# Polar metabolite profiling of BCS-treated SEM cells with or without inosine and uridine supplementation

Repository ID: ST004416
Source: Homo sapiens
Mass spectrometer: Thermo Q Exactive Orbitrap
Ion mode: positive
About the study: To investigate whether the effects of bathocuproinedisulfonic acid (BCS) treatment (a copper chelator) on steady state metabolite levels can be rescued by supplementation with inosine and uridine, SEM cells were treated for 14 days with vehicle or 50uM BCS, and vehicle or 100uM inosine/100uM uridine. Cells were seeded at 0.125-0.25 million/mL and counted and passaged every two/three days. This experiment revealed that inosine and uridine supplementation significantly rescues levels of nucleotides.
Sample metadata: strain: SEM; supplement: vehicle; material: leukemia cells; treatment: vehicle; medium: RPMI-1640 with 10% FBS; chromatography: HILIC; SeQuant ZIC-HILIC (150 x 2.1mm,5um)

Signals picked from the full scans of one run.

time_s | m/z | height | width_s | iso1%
72 | 117.102 | 5.6e4 | 59 | -
72 | 193.122 | 5.1e4 | 45 | -
72 | 354.227 | 4.7e4 | 28 | -
72 | 308.294 | 4.4e4 | 7 | -
73 | 355.224 | 4.7e4 | 23 | -
73 | 358.201 | 4.3e4 | 10 | -
74 | 564.359 | 7.2e4 | 22 | -
74 | 651.471 | 5.9e4 | 65 | -
74 | 682.421 | 5.1e4 | 13 | -
74 | 174.113 | 4.1e4 | 6 | -
75 | 403.232 | 6.6e4 | 82 | -
75 | 648.518 | 6.5e4 | 37 | -
75 | 556.441 | 6.4e4 | 45 | -
75 | 123.040 | 6.3e4 | 71 | -
75 | 279.251 | 6.3e4 | 37 | -
75 | 196.126 | 5.7e4 | 11 | -
75 | 811.602 | 4.7e4 | 10 | -
75 | 709.490 | 4.1e4 | 11 | -
77 | 647.502 | 1.1e5 | 95 | -
77 | 343.154 | 7.5e4 | 19 | -
77 | 277.179 | 5.6e4 | 39 | -
77 | 449.337 | 4.9e4 | 11 | -
77 | 302.244 | 4.7e4 | 5 | -
77 | 647.558 | 3.9e4 | 6 | -
78 | 384.295 | 9.8e4 | 99 | -
78 | 377.325 | 7.5e4 | 64 | -
78 | 179.107 | 6.0e4 | 28 | -
78 | 167.034 | 5.6e4 | 8 | -
78 | 370.279 | 5.4e4 | 45 | -
78 | 197.117 | 5.0e4 | 17 | -
78 | 161.132 | 5.0e4 | 18 | -
78 | 162.091 | 4.8e4 | 10 | -
79 | 278.247 | 2.5e5 | 54 | -
79 | 169.086 | 8.1e4 | 94 | -
79 | 237.169 | 8.0e4 | 87 | -
79 | 299.161 | 4.0e4 | 17 | -
80 | 476.306 | 1.8e5 | 22 | -
80 | 520.333 | 1.2e5 | 20 | -
80 | 269.211 | 8.6e4 | 88 | -
80 | 200.128 | 8.2e4 | 87 | -
